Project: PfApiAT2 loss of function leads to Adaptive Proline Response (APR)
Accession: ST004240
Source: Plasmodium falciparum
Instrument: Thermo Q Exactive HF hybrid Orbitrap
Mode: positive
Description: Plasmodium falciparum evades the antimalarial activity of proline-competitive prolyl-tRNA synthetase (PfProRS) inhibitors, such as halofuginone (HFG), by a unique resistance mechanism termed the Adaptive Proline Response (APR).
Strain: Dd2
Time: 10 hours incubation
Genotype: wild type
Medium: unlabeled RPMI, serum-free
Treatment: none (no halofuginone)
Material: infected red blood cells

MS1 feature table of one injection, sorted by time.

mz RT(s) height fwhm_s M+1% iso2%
563.502 109 2.9e5 3 47 -
569.316 109 2.8e5 2 - -
536.238 109 2.7e5 4 - -
217.195 109 2.7e5 3 - -
287.273 109 2.6e5 2 - -
122.081 109 2.5e5 5 - -
272.969 109 2.5e5 4 - -
381.314 109 2.5e5 5 - -
376.259 109 1.6e6 3 25 -
399.325 109 1.5e6 3 35 -
285.242 109 9.1e5 4 - -
135.117 109 7.6e5 3 - -
697.379 109 3.7e5 4 53 -
661.154 109 2.8e5 2 - -
623.562 109 4.2e5 3 - -
421.317 109 2.5e6 4 23 6
393.285 109 2.1e6 4 20 -
291.101 109 7.9e5 4 20 -
387.325 109 7.7e5 3 22 -
510.285 109 4.4e5 3 44 -
418.222 109 3.7e5 3 - -
417.336 109 3.5e5 3 - -
409.331 109 3.2e5 3 - -
655.377 109 3.1e5 5 - -
682.404 109 2.4e5 4 - -
701.278 109 2.4e5 5 - -
462.202 110 3.6e6 4 30 6
632.451 110 1.3e6 2 41 -
327.133 110 3.4e5 3 - -
263.081 110 4.3e5 4 - -
658.648 110 2.6e5 3 45 -
677.661 110 2.5e5 3 - -
449.148 110 1.2e6 3 - -
659.329 110 5.8e5 4 37 -
484.184 110 5.4e5 3 31 -
550.269 110 3.5e5 3 - -
522.240 110 2.8e5 3 - -
654.373 111 7.4e5 5 - -
676.658 111 4.2e5 3 - -
671.270 111 2.9e5 6 48 -
662.643 111 2.4e5 2 45 -
277.128 111 1.3e6 4 - -
563.265 111 9.8e5 2 35 -
674.643 111 9.3e5 3 52 -
329.149 111 9.3e5 3 25 -
203.091 111 7.1e5 5 - -
656.633 111 6.4e5 3 47 -
672.629 111 5.7e5 3 57 -
279.112 111 5.6e5 6 23 -
157.049 111 5.2e5 4 - -
345.144 111 4.2e5 2 - -
654.618 111 4.0e5 3 44 -
494.228 111 2.6e5 3 - -
476.217 111 2.5e5 5 47 -
670.610 111 1.8e6 3 47 -
655.275 111 7.7e5 6 51 -
72.069 111 6.1e5 3 - -
687.301 111 5.0e5 3 45 -
70.067 111 4.4e5 3 - -
522.222 111 4.3e5 3 24 -
583.491 111 3.8e5 2 40 -
387.154 111 3.6e5 4 33 -
419.180 111 3.3e5 3 - -
597.270 112 1.3e6 3 - -
668.594 112 1.7e6 3 44 -
616.602 112 4.3e5 3 46 -
71.845 112 4.3e5 3 - -
405.165 112 3.9e5 3 - -
255.195 112 2.7e5 7 - -
211.109 112 8.0e5 3 - -
634.612 112 5.1e5 4 58 -
98.984 112 4.9e5 3 - -
253.179 112 3.9e5 5 - -
267.172 112 2.9e6 3 14 -
598.274 112 4.6e5 3 - -
625.264 112 4.5e5 5 44 -
155.047 112 3.0e5 3 - -
369.181 112 2.5e5 2 - -
620.597 113 1.8e6 3 45 14
644.597 113 9.7e5 4 46 -
626.587 113 5.9e5 3 50 -
448.186 113 4.1e5 4 30 -
174.149 113 3.5e5 3 - -
602.587 113 1.4e6 3 46 14
269.211 113 3.1e5 7 - -
642.578 113 2.6e5 3 48 -
210.112 113 4.4e5 3 - -
618.581 113 4.1e5 3 49 -
432.191 113 1.9e6 5 29 -
178.086 113 7.8e5 3 - -
496.244 113 4.2e5 3 - -
255.159 113 3.3e5 9 - -
592.566 113 3.3e5 2 39 -
574.555 113 2.4e5 3 - -
611.249 114 1.9e6 7 40 -
508.207 114 1.8e6 4 29 -
195.138 114 3.9e5 7 - -
600.571 114 3.1e5 3 52 -
530.190 114 2.4e5 3 - -
641.534 114 2.4e5 2 - -
636.577 114 4.6e5 3 42 -
510.224 114 3.5e5 2 - -
373.139 114 2.8e5 3 - -
700.367 114 2.6e6 3 40 11
663.242 114 1.0e6 4 40 -
564.534 114 8.2e5 3 47 -
566.550 114 8.2e5 3 40 -
534.342 114 2.5e5 4 - -
546.524 115 6.2e5 3 41 -
325.118 115 5.8e5 4 20 -
493.217 115 5.7e5 2 24 -
633.231 115 5.3e5 3 44 -
476.191 115 5.1e5 2 30 -
548.541 115 3.0e5 2 - -
269.128 115 1.4e6 4 26 -
560.500 115 6.9e5 2 36 -
254.102 115 2.5e5 2 - -
303.289 115 2.4e5 3 - -
500.178 115 2.3e5 3 - -
705.323 115 2.4e5 3 - -
399.250 116 1.8e6 2 18 -
536.503 116 1.3e6 3 42 -
518.493 116 1.2e6 3 40 -
694.617 116 9.4e5 3 38 -
540.534 116 7.5e5 3 35 -
146.060 116 5.3e5 3 - -
488.300 116 5.3e5 2 - -
506.492 116 4.5e5 3 37 -
524.503 116 3.5e5 3 - -
289.273 116 2.8e5 3 - -
274.164 116 2.6e5 3 - -
263.127 116 2.4e5 3 - -
397.200 116 2.5e6 3 30 -
366.372 116 1.9e6 3 24 -
473.264 116 9.6e5 3 - -
147.065 116 5.3e5 3 - -
129.055 116 4.0e5 3 - -
459.249 116 3.0e5 3 - -
446.252 116 2.8e5 3 - -
556.440 116 2.6e5 3 - -
474.258 116 7.0e5 3 36 -
375.154 116 5.8e5 4 24 -
103.801 116 5.1e5 3 - -
136.021 116 2.9e5 3 - -
357.143 116 2.6e5 5 - -
277.107 116 2.4e5 4 - -
295.117 117 2.3e6 4 20 -
340.357 117 1.9e6 3 24 -
107.086 117 1.3e6 4 - -
752.659 117 1.0e6 3 54 -
492.477 117 9.5e5 2 35 -
510.487 117 6.8e5 3 47 -
275.258 117 5.9e5 3 17 -
114.092 117 4.8e5 10 - -
757.614 117 3.5e5 2 - -
699.572 117 3.4e5 3 - -
127.039 117 2.4e5 3 - -
321.314 117 1.5e6 3 22 -
256.227 117 5.7e5 5 - -
84.584 117 4.2e5 3 - -
279.122 117 3.3e5 4 - -
388.196 117 6.5e5 4 - -
214.085 117 4.1e5 2 - -
75.074 117 2.6e5 3 - -
360.323 117 2.1e6 2 23 -
272.221 117 5.4e5 5 - -
250.177 118 4.9e5 3 - -
209.153 118 3.5e6 3 12 -
387.192 118 2.6e6 3 - -
175.148 118 8.0e5 3 22 -
254.211 118 7.9e5 5 18 -
409.174 118 5.5e5 3 32 -
673.658 118 3.0e5 3 - -
266.172 118 2.9e5 2 - -
120.056 118 2.4e5 3 - -
208.169 118 3.5e6 3 19 -
191.143 118 2.1e6 3 15 -
211.169 118 1.8e6 3 13 -
408.308 118 1.7e6 3 25 -
173.132 118 1.7e6 3 16 -
193.159 118 1.5e6 3 13 -
245.174 118 1.1e6 3 19 -
163.148 118 9.5e5 3 17 -
181.158 118 8.6e5 3 14 -
299.138 118 8.6e5 6 19 -
227.164 118 6.1e5 3 - -
170.154 118 4.3e5 3 - -
221.175 118 4.0e5 3 - -
237.184 118 3.9e5 7 - -
149.132 118 3.8e5 4 - -
242.175 118 3.4e5 3 - -
368.339 118 2.4e5 5 - -
431.384 119 8.2e5 3 30 -
645.291 119 2.4e5 3 - -
238.216 119 3.5e5 3 - -
356.279 119 3.4e5 3 - -
310.310 119 2.8e6 3 21 -
478.197 119 1.4e6 4 33 -
367.335 119 9.7e5 2 - -
312.325 119 6.7e5 3 - -
266.211 119 3.9e5 3 - -
247.226 119 3.3e5 3 - -
614.331 119 2.7e5 2 - -
268.227 119 2.5e5 3 - -
500.179 119 2.4e5 3 - -
419.144 119 2.3e5 5 - -
269.174 119 2.8e5 9 - -
542.250 120 8.8e5 3 28 -
443.206 120 2.4e5 2 - -
559.974 120 3.7e5 3 - -
378.357 120 3.6e5 3 - -
267.112 120 3.4e5 6 - -
386.349 120 2.7e5 3 - -
241.143 120 2.4e5 8 - -
192.138 120 9.4e5 3 15 -
347.315 121 8.0e5 2 26 -
144.982 121 4.2e5 4 - -
297.133 121 2.7e6 5 15 -
284.294 121 1.9e6 3 19 -
282.279 121 1.7e6 3 18 -
256.117 121 1.3e6 3 10 -
364.341 121 8.9e5 3 29 -
474.248 121 7.0e5 2 38 -
451.172 121 6.4e5 2 27 -
588.493 121 5.5e5 3 74 -
212.201 121 5.4e5 3 - -
559.472 121 4.8e5 3 - -
595.255 121 4.3e5 3 41 -
184.097 121 4.3e5 2 - -
376.318 121 4.2e5 3 - -
113.060 121 4.2e5 6 - -
453.188 121 4.0e5 3 31 -
390.312 121 3.9e5 2 - -
331.165 121 3.8e5 5 - -
283.153 121 3.8e5 6 - -
151.096 121 3.6e5 5 - -
359.159 121 3.3e5 3 - -
99.044 121 3.1e5 7 - -
399.394 121 2.6e5 3 - -
343.128 121 2.6e5 4 - -
333.299 121 1.8e6 2 - -
350.326 121 1.6e6 2 23 -
224.091 121 1.4e6 2 12 -
280.263 121 1.4e6 2 21 -
374.302 121 1.0e6 2 25 -
133.065 121 8.6e5 3 - -
152.070 121 6.3e5 5 - -
627.244 121 5.1e5 6 42 -
565.566 121 4.9e5 2 38 -
617.513 121 4.9e5 3 69 -
343.164 121 4.2e5 4 - -
397.378 121 3.8e5 2 - -
213.112 121 3.0e5 6 - -
102.128 121 2.7e5 11 - -
253.143 121 2.7e5 7 - -
646.534 121 2.6e5 2 81 -
249.206 122 1.2e6 2 17 -
228.232 122 3.6e5 3 - -
496.244 122 2.9e5 2 - -
319.284 122 3.5e6 2 20 -
445.185 122 3.0e6 3 29 4
336.310 122 2.6e6 2 18 -
462.212 122 2.1e6 2 26 13
256.263 122 1.5e6 2 18 -
537.535 122 7.5e5 2 39 -
368.315 122 6.5e5 4 - -
467.167 122 4.1e5 2 28 -
100.076 122 3.7e5 6 - -
173.153 122 3.7e5 2 - -
285.123 122 3.3e5 4 - -
127.112 122 2.4e5 5 - -
265.143 122 2.4e5 7 - -
600.353 122 7.1e5 3 38 -
169.086 122 7.0e5 6 - -
403.149 122 3.8e5 2 - -
464.430 122 3.3e5 2 - -
657.254 122 3.3e5 5 47 -
414.320 122 3.2e5 2 - -
605.308 122 2.4e5 1 - -
307.247 123 1.4e6 2 16 -
703.296 123 7.7e5 3 47 -
366.300 123 7.4e5 3 24 -
371.123 123 5.6e5 3 - -
324.274 123 4.8e5 2 - -
383.279 123 2.3e5 1 - -
400.305 123 8.1e5 2 32 -
382.315 123 5.8e5 2 - -
178.086 123 4.8e5 3 - -
227.127 123 3.6e5 8 - -
291.252 123 3.4e5 3 - -
171.101 123 2.7e5 7 - -
166.086 123 1.1e6 2 - -
673.285 123 8.9e5 4 40 -
225.148 123 5.3e5 4 - -
233.174 123 5.3e5 2 - -
422.383 123 4.4e5 2 - -
181.122 123 3.8e5 6 - -
391.341 123 3.2e5 3 - -
689.280 123 3.0e5 4 - -
279.180 123 2.6e5 2 - -
315.133 123 3.4e6 4 18 -
380.336 123 2.2e6 2 19 -
123.081 123 1.9e6 7 - -
394.352 123 1.9e6 3 25 -
291.216 123 1.7e6 2 14 -
363.310 123 1.3e6 2 26 -
377.325 123 1.2e6 2 17 -
631.275 123 1.1e6 3 37 -
167.106 123 9.0e5 7 - -
250.177 123 8.6e5 2 - -
267.159 123 8.4e5 4 - -
293.195 123 8.0e5 2 - -
121.101 123 7.9e5 4 - -
370.331 123 7.7e5 2 18 -
408.368 123 7.4e5 2 28 -
101.060 123 7.0e5 2 - -
141.091 123 6.6e5 6 - -
154.086 123 5.9e5 3 - -
482.228 123 5.8e5 2 - -
200.201 123 5.7e5 2 - -
97.065 123 5.6e5 8 - -
137.096 123 5.4e5 7 - -
111.081 123 5.3e5 9 - -
123.117 123 5.3e5 8 - -
308.242 123 5.1e5 1 - -
319.298 123 4.5e5 3 - -
466.409 123 4.0e5 2 - -
298.274 123 3.9e5 2 - -
283.144 123 3.9e5 2 - -
331.128 123 3.9e5 3 - -
235.154 123 3.9e5 1 - -
165.091 123 3.9e5 8 - -
225.196 123 3.6e5 2 - -
581.239 123 3.6e5 2 - -
109.065 123 3.4e5 7 - -
480.176 123 3.4e5 2 - -
239.200 123 3.4e5 3 - -
125.096 123 3.2e5 8 - -
183.138 123 3.1e5 3 - -
157.122 123 3.1e5 2 - -
366.284 123 3.1e5 2 - -
107.070 123 3.1e5 21 - -
235.169 123 3.0e5 7 - -
237.148 123 3.0e5 9 - -
223.133 123 2.9e5 5 - -
233.153 123 2.9e5 6 - -
83.085 123 2.9e5 2 - -
207.138 123 2.9e5 5 - -
659.270 123 2.7e5 4 - -
235.190 123 2.7e5 2 - -
599.249 123 2.7e5 5 - -
197.117 123 2.7e5 7 - -
510.223 123 2.7e5 3 - -
389.134 123 2.5e5 5 - -
191.107 123 2.5e5 3 - -
223.169 123 2.3e5 6 - -
448.232 124 3.3e6 2 28 -
163.133 124 1.4e6 214 - -
109.101 124 1.3e6 2 - -
268.227 124 1.1e6 2 16 -
251.164 124 1.0e6 4 15 -
161.132 124 1.0e6 2 - -
200.164 124 9.9e5 3 - -
345.144 124 9.8e5 5 25 -
95.086 124 9.5e5 2 - -
361.139 124 9.1e5 2 24 -
452.394 124 8.6e5 2 25 -
115.076 124 8.0e5 3 - -
212.092 124 7.9e5 5 - -
613.265 124 7.7e5 2 39 -
494.192 124 7.2e5 3 - -
229.180 124 7.1e5 2 - -
306.242 124 7.0e5 2 - -
329.149 124 6.7e5 5 - -
183.078 124 6.7e5 2 - -
347.159 124 6.6e5 2 31 -
151.148 124 6.4e5 2 - -
528.234 124 6.3e5 2 - -
645.291 124 6.0e5 2 36 -
133.101 124 5.9e5 2 - -
151.112 124 5.1e5 3 - -
139.075 124 5.1e5 7 - -
232.190 124 5.1e5 2 - -
296.258 124 5.0e5 2 - -
242.175 124 5.0e5 2 - -
348.289 124 4.9e5 3 - -
558.244 124 4.4e5 2 - -
496.207 124 4.2e5 2 - -
312.253 124 4.2e5 2 - -
279.093 124 4.0e5 2 - -
540.234 124 3.9e5 2 - -
273.253 124 3.7e5 2 - -
230.102 124 3.7e5 3 - -
105.070 124 3.4e5 2 - -
165.127 124 3.3e5 3 - -
184.169 124 3.2e5 3 - -
179.106 124 3.1e5 8 - -
217.158 124 3.1e5 5 - -
526.218 124 3.1e5 2 - -
85.065 124 3.1e5 3 - -
